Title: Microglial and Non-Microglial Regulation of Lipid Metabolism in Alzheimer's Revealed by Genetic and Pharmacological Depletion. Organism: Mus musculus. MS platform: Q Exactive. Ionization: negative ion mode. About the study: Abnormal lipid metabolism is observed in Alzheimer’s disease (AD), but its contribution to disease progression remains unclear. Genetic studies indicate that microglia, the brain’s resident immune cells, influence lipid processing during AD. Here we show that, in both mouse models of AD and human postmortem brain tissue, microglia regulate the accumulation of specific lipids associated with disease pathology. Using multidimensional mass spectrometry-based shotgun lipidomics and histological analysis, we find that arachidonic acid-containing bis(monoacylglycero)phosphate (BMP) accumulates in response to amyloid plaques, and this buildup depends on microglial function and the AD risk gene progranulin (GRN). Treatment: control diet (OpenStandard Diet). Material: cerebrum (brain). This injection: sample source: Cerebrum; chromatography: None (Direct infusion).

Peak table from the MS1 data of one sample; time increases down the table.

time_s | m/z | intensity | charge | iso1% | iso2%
197 | 584.416 | 3.8e4 | - | - | -
197 | 776.507 | 3.8e4 | - | - | -
197 | 746.485 | 3.7e4 | - | - | -
197 | 876.428 | 3.7e4 | 2 | 68 | -
197 | 722.468 | 3.7e4 | - | - | -
197 | 575.316 | 3.6e4 | - | - | -
197 | 812.577 | 3.5e4 | - | - | -
197 | 586.323 | 3.4e4 | - | - | -
197 | 870.620 | 3.4e4 | - | - | -
197 | 685.319 | 3.3e4 | - | - | -
197 | 796.986 | 3.3e4 | - | - | -
197 | 639.460 | 3.2e4 | - | - | -
197 | 846.525 | 3.2e4 | - | - | -
197 | 746.970 | 3.2e4 | - | - | -
197 | 815.419 | 3.2e4 | - | - | -
197 | 796.511 | 3.2e4 | - | - | -
197 | 795.514 | 3.1e4 | - | - | -
197 | 909.423 | 3.1e4 | - | - | -
197 | 808.664 | 3.1e4 | - | - | -
197 | 759.535 | 3.1e4 | - | - | -
197 | 700.525 | 3.1e4 | - | - | -
197 | 831.413 | 3.1e4 | - | - | -
197 | 565.518 | 3.0e4 | - | - | -
197 | 592.479 | 3.0e4 | - | - | -
197 | 787.566 | 2.8e4 | - | - | -
197 | 605.455 | 2.7e4 | - | - | -
197 | 783.436 | 2.7e4 | - | - | -
197 | 589.460 | 2.6e4 | - | - | -
197 | 992.417 | 2.4e4 | - | - | -
197 | 945.544 | 2.3e4 | - | - | -
197 | 564.534 | 8.7e4 | - | - | -
197 | 726.541 | 8.6e4 | - | - | -
197 | 913.528 | 7.3e4 | - | - | -
197 | 564.278 | 5.1e4 | - | - | -
197 | 789.475 | 4.3e4 | - | - | -
197 | 644.385 | 4.0e4 | - | - | -
197 | 938.830 | 3.7e4 | - | - | -
197 | 892.642 | 3.4e4 | - | - | -
197 | 856.568 | 2.6e4 | - | - | -
198 | 974.915 | 2.5e4 | - | - | -
198 | 841.925 | 2.1e4 | - | - | -
199 | 916.849 | 1.5e5 | 1 | 16 | -
199 | 727.507 | 1.0e5 | - | - | -
199 | 759.938 | 8.8e4 | - | - | -
199 | 860.589 | 7.7e4 | - | - | -
199 | 860.939 | 7.7e4 | - | - | -
199 | 948.838 | 7.3e4 | - | - | -
199 | 784.986 | 7.1e4 | - | - | -
199 | 758.531 | 5.3e4 | - | - | -
199 | 713.492 | 4.9e4 | - | - | -
199 | 792.542 | 4.8e4 | - | - | -
199 | 941.802 | 4.5e4 | 1 | 48 | -
199 | 744.552 | 4.1e4 | - | - | -
199 | 778.573 | 4.0e4 | 1 | 57 | -
199 | 995.125 | 3.8e4 | - | - | -
199 | 809.612 | 3.6e4 | - | - | -
199 | 711.978 | 3.5e4 | - | - | -
199 | 716.521 | 3.4e4 | - | - | -
199 | 959.923 | 3.3e4 | - | - | -
199 | 876.585 | 3.1e4 | - | - | -
199 | 565.537 | 3.1e4 | - | - | -
199 | 623.571 | 3.0e4 | - | - | -
199 | 752.006 | 3.0e4 | - | - | -
199 | 900.923 | 2.8e4 | - | - | -
199 | 908.639 | 2.8e4 | - | - | -
199 | 621.450 | 2.7e4 | - | - | -
199 | 767.936 | 2.7e4 | - | - | -
199 | 880.510 | 2.6e4 | - | - | -
199 | 644.473 | 2.6e4 | - | - | -
199 | 834.947 | 2.5e4 | - | - | -
199 | 642.494 | 2.5e4 | - | - | -
199 | 760.441 | 2.5e4 | - | - | -
199 | 747.496 | 2.5e4 | - | - | -
199 | 718.401 | 2.5e4 | - | - | -
199 | 700.537 | 2.3e4 | - | - | -
199 | 660.953 | 2.2e4 | - | - | -
199 | 907.531 | 2.2e4 | - | - | -
200 | 891.641 | 1.2e5 | - | - | -
200 | 750.542 | 1.1e5 | - | - | -
200 | 942.924 | 7.3e4 | - | - | -
200 | 614.463 | 5.4e4 | - | - | -
200 | 764.522 | 5.3e4 | - | - | -
200 | 709.368 | 5.2e4 | - | - | -
200 | 785.551 | 4.6e4 | - | - | -
200 | 960.933 | 4.0e4 | - | - | -
200 | 572.430 | 3.2e4 | - | - | -
200 | 565.281 | 2.9e4 | - | - | -
200 | 773.993 | 1.0e5 | - | - | -
200 | 680.955 | 3.0e4 | - | - | -
200 | 824.936 | 2.8e4 | - | - | -
200 | 822.525 | 2.4e4 | - | - | -
200 | 830.590 | 2.4e4 | - | - | -
200 | 741.941 | 2.2e4 | - | - | -
200 | 696.466 | 2.2e4 | - | - | -
203 | 750.935 | 1.7e4 | - | - | -
204 | 726.541 | 8.1e4 | - | - | -
204 | 763.508 | 6.3e4 | - | - | -
204 | 751.503 | 4.5e4 | - | - | -
204 | 582.516 | 1.9e4 | - | - | -
204 | 626.444 | 1.7e4 | - | - | -
204 | 551.954 | 1.7e4 | - | - | -
204 | 657.484 | 1.7e4 | - | - | -
204 | 622.383 | 1.6e4 | - | - | -
204 | 678.352 | 1.6e4 | - | - | -
204 | 801.545 | 1.6e4 | - | - | -
204 | 860.543 | 1.5e4 | - | - | -
204 | 645.447 | 1.4e4 | - | - | -
204 | 585.451 | 1.4e4 | - | - | -
206 | 550.518 | 2.4e4 | - | - | -
206 | 791.936 | 1.1e4 | - | - | -
206 | 828.458 | 1.4e5 | - | - | -
206 | 736.483 | 1.2e5 | - | - | -
206 | 565.437 | 1.1e5 | - | - | -
206 | 832.547 | 1.1e5 | - | - | -
206 | 750.542 | 1.1e5 | - | - | -
206 | 775.546 | 1.0e5 | - | - | -
206 | 888.556 | 9.1e4 | - | - | -
206 | 760.484 | 7.8e4 | - | - | -
206 | 917.486 | 7.2e4 | - | - | -
206 | 703.402 | 7.1e4 | - | - | -
206 | 879.498 | 6.9e4 | - | - | -
206 | 732.479 | 6.5e4 | - | - | -
206 | 598.359 | 6.5e4 | - | - | -
206 | 973.548 | 5.8e4 | - | - | -
206 | 764.522 | 5.3e4 | - | - | -
206 | 564.278 | 5.3e4 | - | - | -
206 | 809.551 | 5.0e4 | - | - | -
206 | 864.567 | 4.8e4 | 1 | 41 | -
206 | 553.279 | 4.5e4 | - | - | -
206 | 815.562 | 4.4e4 | - | - | -
206 | 789.476 | 4.4e4 | - | - | -
206 | 709.369 | 4.0e4 | - | - | -
206 | 718.464 | 3.8e4 | - | - | -
206 | 821.543 | 3.8e4 | - | - | -
206 | 567.434 | 3.5e4 | 1 | 41 | -
206 | 988.841 | 3.4e4 | - | - | -
206 | 599.319 | 3.4e4 | - | - | -
206 | 685.515 | 3.4e4 | - | - | -
206 | 934.940 | 3.2e4 | - | - | -
206 | 776.435 | 3.2e4 | - | - | -
206 | 675.484 | 2.9e4 | - | - | -
206 | 710.970 | 2.8e4 | 2 | 96 | -
206 | 562.518 | 2.8e4 | - | - | -
206 | 710.431 | 2.8e4 | - | - | -
206 | 726.438 | 2.7e4 | - | - | -
206 | 679.358 | 2.5e4 | - | - | -
206 | 976.421 | 2.5e4 | - | - | -
206 | 796.511 | 2.5e4 | - | - | -
206 | 909.424 | 2.4e4 | 2 | 103 | -
206 | 644.473 | 2.4e4 | - | - | -
206 | 608.951 | 2.4e4 | - | - | -
206 | 890.929 | 2.4e4 | - | - | -
206 | 768.543 | 2.4e4 | - | - | -
206 | 856.508 | 2.3e4 | - | - | -
206 | 734.415 | 2.3e4 | - | - | -
206 | 874.605 | 2.3e4 | - | - | -
206 | 746.468 | 2.3e4 | - | - | -
206 | 926.425 | 2.3e4 | - | - | -
206 | 850.927 | 2.2e4 | - | - | -
206 | 677.850 | 2.2e4 | - | - | -
206 | 841.924 | 2.2e4 | - | - | -
206 | 704.302 | 2.1e4 | - | - | -
206 | 727.526 | 2.1e4 | - | - | -
206 | 893.428 | 2.1e4 | - | - | -
206 | 758.494 | 2.1e4 | - | - | -
206 | 888.847 | 2.0e4 | - | - | -
206 | 808.664 | 2.0e4 | - | - | -
206 | 774.935 | 1.9e4 | - | - | -
206 | 845.608 | 1.9e4 | - | - | -
206 | 822.524 | 1.9e4 | - | - | -
206 | 637.445 | 1.8e4 | - | - | -
206 | 998.828 | 1.8e4 | - | - | -
206 | 588.322 | 1.8e4 | - | - | -
206 | 618.329 | 1.7e4 | - | - | -
206 | 819.516 | 1.7e4 | - | - | -
207 | 830.532 | 3.3e4 | - | - | -
207 | 604.313 | 2.7e4 | - | - | -
207 | 959.421 | 2.2e4 | - | - | -
207 | 826.547 | 2.0e4 | - | - | -
207 | 662.844 | 1.4e4 | - | - | -
207 | 783.436 | 1.2e4 | - | - | -
207 | 809.430 | 1.6e4 | - | - | -
207 | 602.427 | 1.5e4 | - | - | -
207 | 584.354 | 1.2e4 | - | - | -
207 | 728.376 | 1.2e4 | - | - | -
210 | 987.838 | 1.2e5 | 1 | 13 | -
210 | 725.936 | 3.6e4 | 1 | 50 | -
210 | 718.401 | 8.3e3 | - | - | -
211 | 673.479 | 1.5e5 | 1 | 45 | 9
211 | 744.480 | 1.2e5 | 1 | 44 | 12
211 | 827.455 | 1.2e5 | 1 | 51 | 13
211 | 760.511 | 1.2e5 | 1 | 44 | 30
211 | 887.476 | 1.2e5 | 1 | 55 | 16
211 | 848.541 | 1.2e5 | 1 | 56 | 13
211 | 747.515 | 1.0e5 | - | - | -
211 | 673.392 | 1.0e5 | 1 | 29 | -
211 | 748.474 | 1.0e5 | 1 | 44 | 14
211 | 771.392 | 9.9e4 | 1 | 41 | -
211 | 832.511 | 9.4e4 | 1 | 47 | -
211 | 726.370 | 9.2e4 | 1 | 38 | -
211 | 926.930 | 8.9e4 | 1 | 15 | -
211 | 882.526 | 8.6e4 | - | - | -
211 | 741.382 | 8.5e4 | 1 | 42 | -
211 | 766.537 | 8.4e4 | 1 | 50 | -
211 | 826.938 | 8.1e4 | 1 | 16 | -
211 | 824.542 | 6.8e4 | 1 | 64 | -
211 | 878.495 | 6.6e4 | 1 | 47 | 14
211 | 723.494 | 6.0e4 | 1 | 47 | 50
211 | 982.840 | 5.9e4 | 1 | 24 | -
211 | 688.390 | 5.9e4 | 1 | 38 | -
211 | 702.513 | 5.7e4 | 1 | 30 | -
211 | 746.510 | 5.4e4 | - | - | -
211 | 943.538 | 5.3e4 | 1 | 51 | -
211 | 865.499 | 5.1e4 | 1 | 50 | -
211 | 881.516 | 5.0e4 | - | - | -
211 | 774.542 | 5.0e4 | 1 | 64 | 25
211 | 708.435 | 5.0e4 | 1 | 57 | 23
211 | 643.381 | 4.8e4 | 1 | 35 | -
211 | 756.380 | 4.4e4 | 1 | 42 | -
211 | 909.547 | 4.4e4 | 1 | 60 | 21
211 | 925.923 | 4.3e4 | - | - | -
211 | 808.511 | 4.2e4 | 1 | 48 | -
211 | 801.403 | 4.1e4 | 1 | 45 | -
211 | 863.563 | 3.9e4 | 1 | 59 | -
211 | 806.495 | 3.9e4 | 1 | 45 | -
211 | 808.547 | 3.9e4 | 1 | 49 | -
211 | 878.600 | 3.8e4 | 1 | 71 | -
211 | 804.515 | 3.7e4 | 1 | 61 | -
211 | 699.494 | 3.7e4 | - | - | -
211 | 703.402 | 3.7e4 | 1 | 43 | -
211 | 973.781 | 3.5e4 | 1 | 54 | -
211 | 975.919 | 3.5e4 | - | - | -
211 | 820.510 | 3.4e4 | 1 | 66 | -
211 | 750.542 | 3.4e4 | 1 | 47 | -
211 | 598.358 | 3.3e4 | 1 | 30 | -
211 | 814.559 | 3.3e4 | - | - | -
211 | 984.824 | 3.3e4 | - | - | -
211 | 917.486 | 3.3e4 | 1 | 40 | -
211 | 808.929 | 3.2e4 | - | - | -
211 | 853.843 | 3.2e4 | - | - | -
211 | 784.547 | 3.0e4 | - | - | -
211 | 797.531 | 3.0e4 | 1 | 59 | -
211 | 732.479 | 2.9e4 | 1 | 42 | 55
211 | 726.541 | 2.9e4 | - | - | -
211 | 626.949 | 2.8e4 | - | - | -
211 | 973.549 | 2.8e4 | 1 | 61 | -
211 | 587.319 | 2.8e4 | - | - | -
211 | 759.464 | 2.7e4 | - | - | -
211 | 773.531 | 2.6e4 | - | - | -
211 | 809.935 | 2.6e4 | - | - | -
211 | 769.500 | 2.6e4 | 1 | 62 | -
211 | 772.526 | 2.6e4 | - | - | -
211 | 614.463 | 2.6e4 | - | - | -
211 | 553.279 | 2.5e4 | - | - | -
211 | 703.299 | 2.4e4 | - | - | -
211 | 913.528 | 2.4e4 | - | - | -
211 | 968.941 | 2.4e4 | - | - | -
211 | 758.931 | 2.3e4 | - | - | -
211 | 663.422 | 2.2e4 | - | - | -
211 | 751.503 | 2.2e4 | - | - | -
211 | 584.949 | 2.1e4 | 2 | 55 | -
211 | 868.948 | 2.1e4 | - | - | -
211 | 812.443 | 2.1e4 | - | - | -
211 | 936.935 | 2.1e4 | - | - | -
211 | 886.603 | 2.1e4 | 1 | 74 | -
211 | 752.847 | 2.0e4 | - | - | -
211 | 581.513 | 2.0e4 | - | - | -
211 | 650.401 | 2.0e4 | 1 | 49 | -
211 | 802.558 | 2.0e4 | 1 | 55 | -
211 | 806.545 | 2.0e4 | - | - | -
211 | 979.130 | 2.0e4 | - | - | -
211 | 860.590 | 2.0e4 | - | - | -
211 | 842.588 | 2.0e4 | 3 | 197 | -
211 | 557.310 | 2.0e4 | - | - | -
211 | 733.413 | 1.9e4 | 1 | 53 | -
211 | 861.547 | 1.9e4 | - | - | -
211 | 665.438 | 1.9e4 | - | - | -
211 | 623.466 | 1.9e4 | - | - | -
211 | 709.368 | 1.9e4 | - | - | -
211 | 993.925 | 1.9e4 | - | - | -
211 | 613.300 | 1.8e4 | - | - | -
211 | 919.835 | 1.8e4 | - | - | -
211 | 667.942 | 1.8e4 | - | - | -
211 | 584.416 | 1.8e4 | - | - | -
211 | 841.923 | 1.8e4 | - | - | -
211 | 789.476 | 1.7e4 | - | - | -
211 | 558.954 | 1.7e4 | - | - | -
211 | 830.532 | 1.7e4 | - | - | -
211 | 997.824 | 1.7e4 | - | - | -
211 | 742.536 | 1.7e4 | - | - | -
211 | 607.471 | 1.6e4 | - | - | -
211 | 764.522 | 1.6e4 | 1 | 75 | -
211 | 854.495 | 1.6e4 | - | - | -
211 | 758.531 | 1.6e4 | - | - | -
211 | 717.939 | 1.6e4 | - | - | -
211 | 891.922 | 1.6e4 | - | - | -
211 | 580.962 | 1.6e4 | - | - | -
211 | 843.592 | 1.6e4 | - | - | -
211 | 683.499 | 1.6e4 | - | - | -
211 | 749.531 | 1.6e4 | - | - | -
211 | 718.464 | 1.6e4 | - | - | -
211 | 567.434 | 1.6e4 | - | - | -
211 | 685.515 | 1.5e4 | - | - | -
211 | 567.273 | 1.5e4 | - | - | -
211 | 970.937 | 1.5e4 | - | - | -
211 | 686.855 | 1.5e4 | - | - | -
211 | 747.495 | 1.5e4 | - | - | -
211 | 782.495 | 1.5e4 | - | - | -
211 | 712.484 | 1.5e4 | 2 | 95 | -
211 | 855.499 | 1.4e4 | - | - | -
211 | 676.441 | 1.4e4 | - | - | -
211 | 770.950 | 1.4e4 | - | - | -
211 | 957.129 | 1.4e4 | - | - | -
211 | 800.542 | 1.4e4 | - | - | -
211 | 730.546 | 1.4e4 | - | - | -
211 | 841.499 | 1.4e4 | - | - | -
211 | 856.928 | 1.4e4 | - | - | -
211 | 893.931 | 1.4e4 | - | - | -
211 | 729.455 | 1.4e4 | - | - | -
211 | 942.419 | 1.4e4 | - | - | -
211 | 843.432 | 1.3e4 | - | - | -
211 | 597.544 | 1.3e4 | - | - | -
211 | 571.289 | 1.3e4 | - | - | -
211 | 642.494 | 1.3e4 | - | - | -
211 | 719.465 | 1.3e4 | - | - | -
211 | 831.413 | 1.3e4 | - | - | -
211 | 599.319 | 1.3e4 | - | - | -
211 | 721.499 | 1.3e4 | - | - | -
211 | 809.612 | 1.2e4 | - | - | -
211 | 741.941 | 1.2e4 | - | - | -
211 | 639.460 | 1.2e4 | - | - | -
211 | 983.917 | 1.2e4 | - | - | -
211 | 856.566 | 1.1e4 | - | - | -
211 | 976.421 | 1.1e4 | - | - | -
211 | 777.361 | 1.1e4 | - | - | -
211 | 931.536 | 1.0e4 | - | - | -
211 | 621.450 | 1.0e4 | - | - | -
211 | 812.578 | 1.0e4 | - | - | -
211 | 938.831 | 1.0e4 | - | - | -
211 | 575.466 | 9.7e3 | - | - | -
211 | 560.270 | 9.2e3 | - | - | -
211 | 795.373 | 9.1e3 | - | - | -
211 | 729.542 | 8.9e3 | - | - | -
211 | 703.193 | 8.5e3 | - | - | -
211 | 605.455 | 8.3e3 | - | - | -
211 | 663.345 | 8.0e3 | - | - | -
212 | 559.951 | 8.3e4 | - | - | -
212 | 592.947 | 8.1e4 | - | - | -
212 | 642.944 | 7.3e4 | - | - | -
212 | 632.328 | 7.0e4 | 1 | 32 | -
212 | 742.937 | 6.1e4 | - | - | -
212 | 609.948 | 6.0e4 | - | - | -
212 | 958.919 | 5.8e4 | - | - | -
212 | 692.940 | 5.8e4 | - | - | -
212 | 792.934 | 5.7e4 | - | - | -
212 | 816.574 | 5.6e4 | 1 | 54 | -
212 | 659.945 | 5.4e4 | 1 | 20 | -
212 | 775.933 | 5.2e4 | 1 | 19 | -
212 | 875.926 | 5.1e4 | - | - | -
212 | 832.547 | 5.0e4 | 1 | 54 | -
212 | 916.849 | 4.8e4 | - | - | -
212 | 825.930 | 4.6e4 | - | - | -
212 | 709.941 | 4.3e4 | - | - | -
212 | 748.985 | 4.2e4 | 2 | 137 | -
212 | 675.939 | 4.0e4 | 1 | 44 | -
212 | 908.922 | 3.9e4 | 1 | 46 | -
212 | 735.476 | 3.8e4 | 2 | 90 | -
212 | 721.335 | 3.7e4 | 1 | 62 | -
212 | 906.632 | 3.6e4 | 1 | 57 | -
212 | 860.939 | 3.6e4 | - | - | -
212 | 904.616 | 3.5e4 | 1 | 68 | -
212 | 625.942 | 3.3e4 | - | - | -
212 | 759.938 | 3.2e4 | - | - | -
212 | 858.925 | 3.1e4 | 1 | 51 | -
212 | 720.857 | 3.1e4 | - | - | -
212 | 972.832 | 2.8e4 | - | - | -
212 | 760.946 | 2.8e4 | - | - | -
212 | 772.483 | 2.7e4 | 2 | 89 | -
212 | 723.476 | 2.7e4 | 2 | 88 | -
212 | 862.605 | 2.6e4 | 1 | 47 | -
212 | 575.945 | 2.6e4 | 2 | 41 | -
212 | 942.924 | 2.5e4 | - | - | -
212 | 948.838 | 2.3e4 | - | - | -
212 | 567.949 | 2.1e4 | - | - | -
212 | 836.941 | 2.1e4 | - | - | -
212 | 782.432 | 2.0e4 | 1 | 48 | -
212 | 991.914 | 2.0e4 | - | - | -
212 | 610.449 | 2.0e4 | - | - | -
212 | 643.445 | 1.9e4 | - | - | -
212 | 960.933 | 1.9e4 | - | - | -
212 | 660.446 | 1.8e4 | 2 | 60 | -
212 | 617.945 | 1.8e4 | - | - | -
212 | 563.302 | 1.8e4 | 2 | 64 | -
212 | 593.448 | 1.7e4 | - | - | -
212 | 844.605 | 1.6e4 | - | - | -
212 | 870.944 | 1.6e4 | - | - | -
212 | 926.424 | 1.6e4 | - | - | -
212 | 690.942 | 1.5e4 | - | - | -
212 | 647.463 | 1.5e4 | - | - | -
212 | 934.940 | 1.4e4 | - | - | -
